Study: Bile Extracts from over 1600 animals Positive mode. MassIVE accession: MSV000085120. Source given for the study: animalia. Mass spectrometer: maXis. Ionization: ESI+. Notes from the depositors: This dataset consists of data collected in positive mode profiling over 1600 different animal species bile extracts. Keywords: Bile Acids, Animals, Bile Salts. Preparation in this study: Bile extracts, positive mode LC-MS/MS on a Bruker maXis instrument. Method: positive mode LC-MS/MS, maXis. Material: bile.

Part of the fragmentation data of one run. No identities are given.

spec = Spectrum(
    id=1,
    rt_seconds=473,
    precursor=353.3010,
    ions=[(111.048, 2), (153.057, 8), (181.050, 4), (181.120, 3), (191.105, 4), (209.119, 72), (210.125, 11), (219.093, 3), (237.112, 23), (238.116, 3), (263.162, 4), (265.175, 4), (291.155, 5), (309.182, 3), (351.276, 3), (353.301, 100)]
)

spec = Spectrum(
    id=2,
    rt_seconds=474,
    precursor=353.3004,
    ions=[(109.104, 3), (111.044, 2), (153.054, 5), (181.052, 2), (181.121, 3), (191.110, 5), (209.117, 51), (210.122, 9), (219.103, 3), (237.114, 14), (238.114, 2), (263.163, 3), (291.159, 3), (292.167, 2), (353.300, 100)]
)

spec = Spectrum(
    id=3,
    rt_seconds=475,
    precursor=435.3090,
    ions=[(183.063, 12), (293.207, 5), (307.201, 7), (321.251, 6), (342.247, 5), (360.255, 5), (373.247, 5), (373.317, 7), (374.277, 8), (375.213, 7), (375.269, 7), (377.288, 6), (391.212, 6), (391.283, 34), (392.291, 12), (393.261, 33), (394.257, 7), (395.279, 8), (432.340, 9), (433.276, 15), (433.323, 75), (435.305, 100)]
)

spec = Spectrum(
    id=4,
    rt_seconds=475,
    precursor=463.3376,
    ions=[(137.131, 1), (293.175, 1), (309.208, 1), (321.197, 1), (375.334, 1), (378.235, 1), (379.242, 5), (380.241, 1), (391.269, 1), (403.308, 1), (409.243, 1), (419.195, 1), (419.278, 1), (419.309, 1), (421.291, 29), (422.293, 8), (423.228, 2), (423.269, 4), (424.269, 1), (460.394, 1), (461.350, 8), (463.335, 100)]
)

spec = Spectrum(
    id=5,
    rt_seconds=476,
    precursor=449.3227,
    ions=[(135.119, 3), (183.070, 3), (211.090, 3), (275.204, 2), (307.235, 3), (348.205, 3), (365.213, 3), (387.335, 2), (389.270, 3), (389.308, 3), (389.334, 4), (405.285, 7), (406.297, 3), (407.276, 40), (408.276, 13), (409.253, 8), (409.303, 5), (431.347, 2), (446.330, 3), (447.217, 4), (447.345, 34), (449.324, 100)]
)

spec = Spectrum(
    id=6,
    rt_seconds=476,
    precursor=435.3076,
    ions=[(135.112, 6), (179.076, 5), (183.061, 14), (211.096, 9), (321.216, 5), (321.243, 7), (332.230, 6), (348.254, 5), (351.185, 5), (360.247, 6), (373.304, 6), (376.294, 8), (377.299, 11), (391.248, 7), (391.285, 25), (392.260, 8), (393.255, 27), (394.278, 10), (395.270, 7), (432.351, 5), (433.324, 65), (435.306, 100)]
)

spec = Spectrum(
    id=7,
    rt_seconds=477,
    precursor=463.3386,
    ions=[(109.099, 1), (181.055, 1), (323.215, 1), (379.241, 4), (380.236, 2), (381.225, 1), (403.325, 1), (407.224, 1), (419.240, 1), (419.278, 1), (419.309, 2), (420.304, 1), (421.143, 1), (421.288, 29), (422.297, 7), (423.272, 5), (461.355, 11), (463.338, 100)]
)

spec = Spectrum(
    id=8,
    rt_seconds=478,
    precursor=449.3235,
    ions=[(307.224, 2), (333.244, 1), (365.230, 6), (389.303, 2), (405.300, 5), (406.298, 2), (407.276, 41), (408.277, 10), (409.273, 3), (410.269, 1), (446.363, 2), (447.343, 13), (449.322, 100)]
)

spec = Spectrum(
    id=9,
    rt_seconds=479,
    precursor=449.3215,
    ions=[(365.227, 8), (405.291, 2), (407.274, 51), (408.275, 11), (409.288, 4), (447.346, 7), (449.321, 100)]
)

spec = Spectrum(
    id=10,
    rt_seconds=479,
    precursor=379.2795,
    ions=[(102.987, 5), (107.088, 3), (120.997, 4), (121.104, 3), (135.116, 2), (149.022, 10), (165.090, 2), (262.162, 2), (293.091, 2), (295.189, 3), (321.143, 3), (334.175, 2), (335.139, 4), (335.160, 5), (335.252, 5), (337.235, 16), (338.236, 4), (376.225, 3), (377.224, 9), (377.301, 21), (377.348, 2), (379.280, 100)]
)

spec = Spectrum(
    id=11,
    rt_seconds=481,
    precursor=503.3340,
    ions=[(311.293, 4), (317.171, 3), (319.151, 7), (320.156, 2), (359.217, 9), (360.223, 2), (361.197, 11), (362.207, 3), (404.218, 2), (405.223, 2), (419.239, 16), (420.244, 5), (447.278, 2), (461.287, 53), (462.292, 15), (463.302, 3), (463.348, 3), (500.391, 2), (501.387, 4), (503.332, 100)]
)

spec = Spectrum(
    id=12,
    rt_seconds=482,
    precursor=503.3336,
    ions=[(311.294, 5), (317.168, 4), (319.153, 11), (359.216, 8), (360.230, 2), (361.199, 14), (362.194, 4), (401.263, 2), (402.271, 3), (405.219, 3), (419.239, 20), (420.241, 4), (446.262, 3), (447.269, 2), (461.287, 63), (462.287, 15), (463.291, 4), (463.329, 3), (500.387, 3), (501.396, 6), (503.334, 100)]
)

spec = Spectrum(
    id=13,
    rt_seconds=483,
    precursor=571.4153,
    ions=[(121.103, 2), (141.048, 2), (169.042, 2), (233.079, 2), (235.104, 2), (248.129, 2), (251.096, 1), (277.184, 2), (283.265, 2), (285.277, 3), (287.128, 2), (504.359, 2), (513.281, 2), (527.301, 1), (530.343, 2), (539.373, 2), (568.365, 2), (568.406, 2), (569.316, 2), (569.388, 6), (569.467, 1), (571.419, 100)]
)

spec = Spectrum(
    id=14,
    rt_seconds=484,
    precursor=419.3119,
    ions=[(102.029, 1), (138.092, 1), (146.974, 1), (247.097, 1), (259.130, 1), (311.291, 9), (312.300, 1), (335.172, 1), (360.288, 1), (361.207, 1), (361.240, 1), (377.149, 1), (377.267, 24), (378.272, 4), (379.211, 3), (379.262, 3), (379.285, 3), (416.337, 1), (416.424, 3), (417.331, 19), (417.434, 2), (419.312, 100)]
)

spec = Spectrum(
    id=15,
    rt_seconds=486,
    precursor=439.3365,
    ions=[(95.090, 3), (125.096, 2), (133.099, 3), (135.086, 2), (149.130, 4), (151.116, 2), (161.136, 3), (175.141, 2), (191.181, 3), (211.191, 2), (221.163, 2), (293.239, 2), (303.236, 3), (304.240, 2), (311.254, 2), (321.196, 2), (321.240, 8), (322.244, 3), (339.256, 3), (437.310, 7), (437.342, 8), (439.339, 100)]
)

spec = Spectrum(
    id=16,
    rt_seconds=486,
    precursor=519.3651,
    ions=[(180.089, 3), (209.075, 5), (210.087, 2), (237.108, 3), (239.084, 2), (334.185, 2), (350.249, 2), (416.246, 2), (418.262, 3), (435.231, 3), (435.277, 10), (436.269, 2), (475.340, 4), (476.345, 3), (477.315, 39), (478.307, 9), (479.256, 4), (479.302, 6), (516.375, 3), (517.388, 41), (517.469, 2), (519.365, 100)]
)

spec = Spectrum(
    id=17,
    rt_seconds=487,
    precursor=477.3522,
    ions=[(121.104, 1), (331.229, 1), (393.254, 5), (395.244, 2), (416.306, 1), (417.324, 2), (418.294, 2), (419.317, 2), (433.262, 2), (433.304, 1), (433.345, 2), (434.338, 1), (435.303, 32), (436.314, 8), (437.286, 12), (438.281, 2), (474.368, 2), (474.414, 2), (474.474, 1), (475.258, 1), (475.360, 10), (477.353, 100)]
)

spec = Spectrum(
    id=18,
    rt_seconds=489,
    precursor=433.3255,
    ions=[(135.120, 2), (139.042, 2), (265.145, 2), (281.174, 5), (374.275, 3), (375.274, 2), (390.297, 2), (390.341, 2), (391.214, 2), (391.276, 13), (392.281, 3), (393.156, 2), (393.198, 2), (393.295, 41), (394.295, 9), (430.397, 2), (430.441, 7), (431.229, 3), (431.303, 5), (431.342, 7), (431.443, 6), (433.326, 100)]
)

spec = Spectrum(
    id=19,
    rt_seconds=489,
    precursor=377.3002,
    ions=[(277.108, 6), (319.150, 17), (320.159, 4), (333.169, 43), (334.145, 4), (334.173, 8), (335.142, 3), (335.177, 4), (375.213, 100), (375.324, 6), (377.298, 8)]
)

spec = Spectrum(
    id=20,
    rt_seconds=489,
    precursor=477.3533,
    ions=[(167.080, 2), (221.144, 2), (337.232, 3), (347.296, 2), (374.213, 2), (393.234, 3), (393.261, 5), (395.259, 2), (417.304, 2), (419.381, 2), (433.249, 2), (433.318, 3), (434.283, 2), (435.305, 30), (436.303, 10), (437.292, 6), (438.297, 2), (474.357, 5), (474.419, 2), (475.264, 2), (475.381, 23), (477.353, 100)]
)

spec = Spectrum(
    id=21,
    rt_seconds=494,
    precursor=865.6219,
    ions=[(184.073, 2), (393.301, 2), (413.266, 6), (414.269, 2), (449.319, 1), (471.349, 1), (473.360, 5), (474.349, 2), (474.376, 2), (475.300, 3), (475.336, 5), (475.376, 6), (476.341, 3), (477.325, 5), (477.356, 8), (478.301, 2), (478.354, 2), (478.403, 2), (479.364, 4), (495.306, 3), (496.301, 1), (865.621, 100)]
)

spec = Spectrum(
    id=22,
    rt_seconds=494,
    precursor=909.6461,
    ions=[(184.075, 3), (413.256, 8), (414.264, 3), (449.323, 3), (463.346, 3), (465.351, 3), (515.357, 4), (515.417, 4), (516.371, 3), (517.328, 3), (517.376, 6), (518.567, 4), (519.315, 5), (519.377, 8), (520.361, 4), (521.344, 6), (521.420, 3), (523.365, 4), (537.298, 4), (537.378, 4), (539.304, 3), (909.651, 100)]
)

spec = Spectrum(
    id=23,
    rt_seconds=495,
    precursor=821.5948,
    ions=[(184.075, 12), (375.215, 4), (393.296, 6), (394.302, 3), (413.262, 14), (414.271, 3), (415.270, 2), (427.283, 2), (429.291, 2), (429.338, 3), (431.346, 16), (432.336, 5), (433.327, 28), (434.330, 5), (435.342, 9), (447.351, 3), (449.332, 6), (450.342, 2), (451.337, 6), (452.314, 2), (495.307, 2), (821.597, 100)]
)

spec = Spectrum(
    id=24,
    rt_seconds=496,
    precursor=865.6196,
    ions=[(184.073, 6), (391.319, 7), (393.295, 50), (394.302, 12), (413.265, 13), (414.261, 4), (433.332, 4), (473.328, 4), (473.362, 10), (475.337, 11), (475.387, 12), (476.371, 7), (477.276, 7), (477.355, 29), (478.354, 8), (479.330, 11), (479.370, 11), (495.299, 100), (496.299, 27), (497.285, 5), (536.317, 4), (865.623, 60)]
)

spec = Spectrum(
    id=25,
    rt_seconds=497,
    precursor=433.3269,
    ions=[(150.055, 2), (158.949, 1), (226.939, 1), (295.201, 1), (318.206, 2), (321.242, 1), (360.264, 1), (372.260, 1), (374.292, 2), (390.306, 1), (391.278, 18), (392.285, 6), (393.251, 4), (393.286, 6), (394.298, 2), (430.401, 2), (430.437, 7), (431.221, 2), (431.275, 3), (431.350, 21), (431.442, 5), (433.326, 100)]
)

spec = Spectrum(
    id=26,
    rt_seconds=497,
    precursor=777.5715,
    ions=[(184.074, 18), (301.137, 7), (375.214, 4), (385.236, 4), (385.306, 9), (387.320, 27), (388.320, 6), (389.336, 39), (390.307, 8), (390.335, 9), (391.315, 38), (393.295, 25), (394.302, 6), (405.331, 7), (407.311, 26), (408.313, 8), (409.325, 5), (413.163, 4), (413.264, 77), (414.269, 14), (433.327, 5), (777.573, 100)]
)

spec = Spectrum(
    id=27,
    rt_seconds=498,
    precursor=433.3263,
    ions=[(120.083, 2), (133.049, 2), (139.105, 3), (184.885, 2), (192.111, 3), (221.119, 2), (223.082, 2), (237.103, 2), (318.200, 2), (332.267, 2), (374.289, 2), (389.267, 2), (390.294, 4), (391.201, 2), (391.287, 17), (392.282, 7), (393.270, 5), (394.264, 2), (430.439, 11), (431.353, 25), (431.436, 8), (433.328, 100)]
)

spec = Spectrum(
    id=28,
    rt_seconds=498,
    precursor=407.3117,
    ions=[(96.091, 4), (107.090, 3), (109.104, 6), (111.071, 4), (121.084, 7), (121.100, 6), (149.024, 24), (151.158, 3), (177.131, 4), (182.112, 4), (184.079, 6), (191.180, 4), (211.089, 3), (346.258, 4), (351.146, 5), (362.280, 4), (365.184, 6), (365.265, 26), (366.254, 4), (391.356, 6), (405.339, 23), (407.310, 100)]
)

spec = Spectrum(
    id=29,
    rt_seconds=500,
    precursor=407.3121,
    ions=[(109.097, 3), (121.095, 3), (140.073, 3), (149.005, 4), (184.052, 4), (184.076, 4), (184.140, 3), (223.019, 3), (277.151, 3), (295.187, 5), (321.166, 3), (338.127, 3), (347.342, 3), (363.292, 4), (364.251, 4), (365.270, 6), (373.357, 3), (389.375, 3), (391.333, 3), (405.241, 4), (405.335, 20), (407.312, 100)]
)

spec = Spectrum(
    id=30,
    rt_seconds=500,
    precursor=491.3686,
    ions=[(183.062, 2), (211.091, 2), (270.241, 5), (270.323, 1), (351.238, 3), (375.296, 1), (407.274, 4), (417.330, 1), (433.329, 1), (447.277, 2), (447.314, 3), (447.359, 2), (448.302, 2), (449.322, 19), (450.324, 7), (451.310, 5), (452.306, 1), (488.326, 2), (488.380, 2), (489.272, 2), (489.385, 17), (491.370, 100)]
)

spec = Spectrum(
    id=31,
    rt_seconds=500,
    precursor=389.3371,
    ions=[(149.025, 100), (150.029, 6), (265.140, 6), (348.253, 5), (387.324, 8), (389.335, 17)]
)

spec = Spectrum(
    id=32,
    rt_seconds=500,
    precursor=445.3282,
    ions=[(133.078, 1), (178.085, 1), (277.133, 1), (319.243, 1), (358.309, 2), (374.271, 1), (375.211, 1), (386.351, 1), (387.312, 1), (388.274, 2), (389.256, 1), (402.255, 1), (403.291, 1), (404.313, 5), (405.299, 5), (406.287, 1), (407.264, 1), (442.347, 1), (442.440, 2), (443.347, 2), (443.413, 1), (445.326, 100)]
)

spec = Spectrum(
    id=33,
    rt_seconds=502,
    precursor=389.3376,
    ions=[(149.024, 100), (150.028, 7), (265.136, 9), (348.253, 3), (349.271, 4), (387.320, 8), (389.334, 34)]
)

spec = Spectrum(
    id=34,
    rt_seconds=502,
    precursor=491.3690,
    ions=[(183.064, 2), (197.077, 2), (207.064, 1), (270.315, 2), (351.252, 2), (407.284, 1), (425.323, 2), (431.301, 2), (431.361, 1), (433.320, 2), (433.362, 2), (447.335, 3), (448.346, 2), (449.323, 28), (450.322, 6), (451.257, 2), (451.307, 3), (488.335, 1), (488.383, 3), (488.446, 2), (489.392, 21), (491.370, 100)]
)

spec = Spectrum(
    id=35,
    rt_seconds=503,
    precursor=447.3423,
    ions=[(135.121, 3), (207.098, 3), (223.102, 4), (290.219, 3), (381.335, 7), (388.264, 4), (388.330, 3), (389.276, 5), (404.312, 10), (405.298, 18), (406.294, 4), (407.238, 4), (407.281, 11), (408.298, 3), (444.311, 3), (444.344, 6), (444.403, 3), (444.458, 10), (445.324, 37), (445.360, 34), (445.447, 6), (447.344, 100)]
)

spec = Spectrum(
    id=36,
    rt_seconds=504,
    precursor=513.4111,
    ions=[(150.085, 2), (191.051, 1), (201.154, 2), (209.126, 2), (277.138, 2), (282.291, 2), (283.262, 6), (373.252, 2), (373.303, 2), (375.199, 4), (380.253, 2), (443.279, 2), (443.320, 2), (445.301, 2), (446.325, 2), (449.382, 2), (457.274, 2), (475.328, 2), (510.537, 2), (510.573, 3), (511.387, 17), (513.411, 100)]
)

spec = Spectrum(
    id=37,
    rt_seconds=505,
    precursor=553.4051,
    ions=[(209.114, 12), (225.118, 3), (239.132, 3), (241.143, 14), (268.298, 12), (283.266, 8), (286.302, 3), (296.331, 9), (297.165, 6), (297.327, 5), (298.155, 3), (311.264, 4), (311.294, 4), (313.277, 7), (314.332, 4), (509.327, 6), (511.364, 4), (550.364, 3), (550.411, 5), (551.328, 8), (551.398, 17), (553.409, 100)]
)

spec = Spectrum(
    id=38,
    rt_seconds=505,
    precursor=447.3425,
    ions=[(179.066, 3), (209.085, 3), (251.127, 4), (344.225, 4), (346.228, 3), (360.245, 6), (361.228, 3), (362.223, 3), (374.263, 4), (387.306, 2), (389.322, 4), (392.258, 3), (404.299, 3), (405.299, 14), (406.297, 6), (407.276, 11), (444.330, 3), (444.459, 7), (445.262, 6), (445.327, 37), (445.447, 5), (447.344, 100)]
)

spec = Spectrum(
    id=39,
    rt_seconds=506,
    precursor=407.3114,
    ions=[(95.091, 2), (109.071, 2), (149.027, 5), (163.071, 2), (184.073, 3), (264.265, 3), (351.109, 2), (363.270, 4), (364.268, 2), (365.207, 3), (365.269, 15), (366.270, 7), (367.286, 2), (388.271, 2), (404.319, 3), (405.212, 2), (405.330, 67), (407.313, 100)]
)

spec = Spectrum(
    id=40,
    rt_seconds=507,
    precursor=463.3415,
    ions=[(109.106, 7), (169.050, 7), (183.064, 13), (184.067, 6), (349.269, 9), (360.293, 9), (361.282, 6), (388.217, 8), (388.288, 77), (389.286, 20), (402.286, 12), (403.314, 6), (406.287, 17), (419.284, 6), (419.314, 15), (421.294, 21), (422.316, 10), (423.308, 7), (443.357, 6), (460.359, 12), (461.358, 100), (463.341, 88)]
)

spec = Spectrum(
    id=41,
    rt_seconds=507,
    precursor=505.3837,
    ions=[(185.122, 3), (251.155, 4), (263.125, 4), (362.203, 4), (393.320, 4), (404.248, 5), (422.247, 5), (460.323, 6), (461.266, 5), (461.312, 6), (462.296, 4), (462.329, 6), (463.332, 24), (464.340, 9), (465.307, 7), (466.298, 3), (488.351, 4), (502.344, 6), (502.399, 16), (502.483, 4), (503.376, 31), (505.382, 100)]
)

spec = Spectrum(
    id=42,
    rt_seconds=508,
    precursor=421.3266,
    ions=[(95.089, 5), (107.084, 10), (121.019, 5), (128.066, 4), (149.023, 93), (149.099, 5), (150.026, 8), (151.032, 5), (167.038, 4), (321.152, 7), (377.243, 11), (378.247, 6), (379.208, 7), (379.276, 19), (380.300, 4), (381.285, 4), (405.363, 4), (418.390, 4), (419.226, 5), (419.289, 20), (419.345, 22), (421.325, 100)]
)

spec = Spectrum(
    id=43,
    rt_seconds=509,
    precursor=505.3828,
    ions=[(193.086, 2), (208.102, 2), (211.088, 3), (405.272, 2), (421.230, 2), (421.295, 4), (422.249, 2), (422.297, 2), (432.284, 1), (445.357, 3), (447.332, 2), (461.302, 3), (461.359, 4), (462.326, 2), (463.256, 2), (463.339, 26), (464.338, 7), (465.313, 6), (502.361, 8), (503.249, 2), (503.400, 24), (505.384, 100)]
)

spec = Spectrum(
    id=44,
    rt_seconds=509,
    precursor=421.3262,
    ions=[(105.072, 2), (109.101, 2), (121.030, 2), (138.091, 3), (149.024, 70), (150.029, 9), (167.035, 3), (181.092, 2), (207.100, 3), (309.203, 6), (321.148, 3), (321.174, 2), (343.307, 2), (377.231, 4), (377.263, 5), (378.251, 2), (379.284, 14), (381.289, 3), (419.315, 15), (419.347, 13), (419.417, 2), (421.327, 100)]
)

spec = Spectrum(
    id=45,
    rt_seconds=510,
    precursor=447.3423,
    ions=[(119.088, 2), (127.072, 2), (138.091, 4), (178.085, 3), (223.096, 2), (332.219, 3), (346.224, 2), (388.277, 3), (390.291, 2), (392.243, 2), (403.272, 2), (405.229, 2), (405.291, 17), (406.293, 6), (407.277, 5), (407.312, 4), (444.347, 10), (444.452, 9), (445.211, 2), (445.352, 25), (445.454, 5), (447.342, 100)]
)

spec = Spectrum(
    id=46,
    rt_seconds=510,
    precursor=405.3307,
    ions=[(123.119, 5), (125.001, 3), (147.116, 3), (149.032, 6), (154.052, 4), (154.072, 3), (184.076, 3), (202.160, 3), (322.200, 3), (361.255, 4), (362.273, 16), (363.223, 4), (363.286, 12), (364.243, 8), (364.281, 7), (365.264, 9), (374.306, 3), (402.370, 5), (403.322, 29), (403.354, 31), (403.424, 3), (405.334, 100)]
)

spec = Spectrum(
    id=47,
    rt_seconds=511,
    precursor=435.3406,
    ions=[(181.122, 11), (249.140, 3), (374.260, 3), (375.278, 3), (391.209, 4), (391.273, 3), (393.298, 100), (394.296, 20), (395.280, 5), (395.312, 5), (433.332, 16), (433.360, 17), (435.342, 95)]
)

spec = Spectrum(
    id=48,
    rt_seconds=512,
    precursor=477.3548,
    ions=[(177.164, 5), (178.048, 5), (183.066, 28), (207.138, 4), (209.120, 6), (237.114, 6), (363.270, 5), (400.291, 3), (402.296, 12), (403.301, 8), (416.282, 4), (416.328, 4), (416.354, 5), (420.310, 6), (433.328, 9), (435.300, 13), (436.314, 3), (437.302, 5), (474.318, 3), (474.394, 10), (475.370, 43), (477.355, 100)]
)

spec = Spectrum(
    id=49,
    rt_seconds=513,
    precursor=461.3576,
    ions=[(150.057, 2), (332.266, 2), (360.219, 1), (360.256, 4), (378.255, 2), (388.289, 2), (400.328, 2), (401.293, 1), (402.303, 3), (403.311, 2), (418.319, 2), (419.227, 1), (419.308, 10), (420.316, 6), (421.228, 2), (421.298, 3), (458.349, 2), (458.473, 3), (459.249, 2), (459.375, 11), (459.475, 2), (461.358, 100)]
)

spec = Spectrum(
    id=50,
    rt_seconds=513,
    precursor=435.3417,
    ions=[(97.073, 4), (123.082, 4), (151.110, 5), (178.056, 4), (181.119, 6), (184.883, 5), (195.136, 4), (217.141, 3), (249.203, 4), (310.281, 3), (353.191, 4), (364.255, 3), (374.309, 5), (375.269, 4), (391.284, 8), (392.278, 9), (393.298, 91), (394.293, 13), (395.271, 11), (433.292, 12), (433.335, 27), (435.342, 100)]
)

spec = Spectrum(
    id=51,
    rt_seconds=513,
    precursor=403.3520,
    ions=[(123.116, 5), (161.104, 5), (236.213, 5), (238.112, 5), (261.068, 5), (262.235, 5), (361.952, 5), (362.268, 31), (363.148, 7), (363.246, 15), (363.283, 19), (364.247, 8), (365.257, 7), (370.310, 5), (378.368, 5), (401.288, 6), (401.336, 45), (403.347, 100)]
)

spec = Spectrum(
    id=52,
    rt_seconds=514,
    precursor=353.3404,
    ions=[(145.103, 4), (153.053, 7), (181.053, 8), (191.106, 10), (209.119, 100), (210.119, 9), (229.154, 4), (237.067, 4), (237.113, 35), (238.099, 4), (245.160, 3), (257.155, 3), (263.165, 6), (265.172, 6), (284.287, 6), (291.149, 7), (294.310, 3), (309.138, 6), (309.175, 4), (310.154, 4), (312.329, 10), (351.219, 4)]
)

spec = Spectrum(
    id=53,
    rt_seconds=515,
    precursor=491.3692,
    ions=[(183.062, 2), (327.249, 3), (349.269, 3), (390.267, 2), (407.274, 6), (408.278, 2), (416.313, 1), (430.332, 2), (431.327, 1), (447.325, 3), (448.344, 2), (449.322, 38), (450.328, 10), (451.295, 2), (451.332, 3), (488.360, 1), (488.403, 3), (489.298, 1), (489.390, 17), (491.369, 100)]
)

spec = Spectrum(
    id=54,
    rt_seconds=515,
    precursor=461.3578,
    ions=[(151.115, 3), (223.088, 2), (372.330, 4), (378.270, 2), (400.326, 2), (401.310, 3), (401.351, 3), (402.261, 2), (402.304, 3), (403.301, 3), (418.329, 12), (419.257, 5), (419.317, 17), (420.309, 4), (421.292, 4), (422.297, 2), (458.361, 2), (458.470, 4), (459.270, 3), (459.376, 25), (459.473, 2), (461.359, 100)]
)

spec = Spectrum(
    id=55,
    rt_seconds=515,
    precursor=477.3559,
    ions=[(139.039, 6), (165.053, 7), (183.067, 29), (192.063, 9), (195.056, 8), (237.107, 8), (363.240, 6), (377.312, 6), (402.299, 17), (414.294, 6), (416.315, 16), (417.324, 17), (420.310, 8), (433.307, 13), (433.333, 14), (434.296, 11), (435.322, 16), (436.319, 8), (437.292, 9), (474.361, 19), (475.361, 52), (477.355, 100)]
)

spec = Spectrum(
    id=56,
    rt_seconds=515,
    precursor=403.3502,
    ions=[(106.986, 7), (109.057, 7), (109.097, 6), (122.073, 7), (177.015, 7), (206.089, 6), (208.088, 10), (218.194, 6), (289.108, 9), (337.113, 6), (362.255, 17), (363.181, 10), (363.254, 13), (363.293, 7), (364.283, 9), (384.344, 8), (401.329, 20), (403.356, 100)]
)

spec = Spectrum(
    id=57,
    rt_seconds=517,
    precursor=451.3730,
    ions=[(155.104, 1), (195.040, 1), (195.137, 34), (196.137, 2), (346.234, 2), (348.266, 3), (360.250, 3), (361.259, 2), (374.285, 2), (392.314, 1), (393.290, 1), (393.322, 1), (407.276, 1), (407.307, 2), (408.288, 2), (409.288, 2), (410.292, 1), (411.307, 5), (448.341, 2), (448.383, 2), (449.377, 8), (451.375, 100)]
)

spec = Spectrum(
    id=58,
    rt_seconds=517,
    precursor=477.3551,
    ions=[(178.078, 8), (183.063, 48), (237.095, 6), (237.113, 10), (363.284, 8), (372.240, 6), (372.263, 6), (388.323, 6), (402.300, 15), (409.328, 9), (416.316, 11), (417.317, 8), (433.321, 14), (435.240, 6), (435.312, 31), (436.312, 8), (437.314, 10), (458.406, 6), (474.381, 11), (475.310, 21), (475.378, 100), (477.358, 90)]
)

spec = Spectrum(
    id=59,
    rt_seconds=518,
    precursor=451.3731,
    ions=[(121.101, 1), (195.101, 1), (195.138, 14), (196.037, 1), (196.129, 2), (319.252, 1), (332.260, 1), (347.233, 1), (348.253, 1), (360.249, 1), (361.245, 1), (367.242, 1), (392.266, 1), (393.332, 1), (394.318, 1), (407.279, 1), (408.269, 1), (409.273, 1), (411.311, 2), (448.381, 1), (449.354, 6), (451.374, 100)]
)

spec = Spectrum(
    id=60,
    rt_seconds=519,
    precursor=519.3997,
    ions=[(123.040, 2), (195.096, 3), (249.185, 3), (268.296, 2), (270.314, 13), (298.348, 9), (377.294, 3), (417.294, 3), (418.251, 3), (455.312, 2), (459.389, 2), (461.357, 3), (475.328, 4), (475.360, 3), (477.288, 7), (477.352, 24), (478.308, 5), (478.357, 9), (479.329, 4), (516.391, 3), (517.415, 27), (519.400, 100)]
)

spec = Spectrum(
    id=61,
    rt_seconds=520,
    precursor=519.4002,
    ions=[(183.061, 2), (270.317, 5), (298.346, 9), (349.263, 2), (417.302, 2), (435.303, 3), (461.320, 2), (461.356, 3), (463.334, 2), (475.370, 6), (476.338, 3), (476.382, 2), (477.245, 3), (477.354, 27), (478.314, 3), (478.356, 6), (479.272, 2), (479.339, 5), (516.397, 5), (516.437, 4), (517.416, 28), (519.398, 100)]
)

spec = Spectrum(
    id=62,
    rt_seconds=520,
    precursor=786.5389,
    ions=[(184.073, 100), (185.075, 6), (365.133, 65), (366.136, 19), (373.199, 9), (375.211, 66), (376.216, 12), (377.198, 3), (403.355, 4), (405.334, 6), (413.269, 4), (419.340, 7), (421.332, 7), (435.340, 31), (436.352, 12), (441.292, 11), (442.301, 5), (447.363, 3), (783.517, 3), (783.575, 4), (784.512, 3), (786.541, 21)]
)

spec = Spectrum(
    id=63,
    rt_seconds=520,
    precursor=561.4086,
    ions=[(209.079, 17), (223.093, 9), (237.116, 5), (293.145, 5), (308.183, 5), (375.238, 7), (419.306, 5), (435.343, 5), (447.346, 8), (449.333, 5), (475.364, 6), (493.380, 5), (501.441, 5), (517.386, 5), (518.365, 7), (519.369, 30), (520.383, 8), (521.362, 5), (523.338, 5), (558.444, 8), (559.434, 100), (561.409, 88)]
)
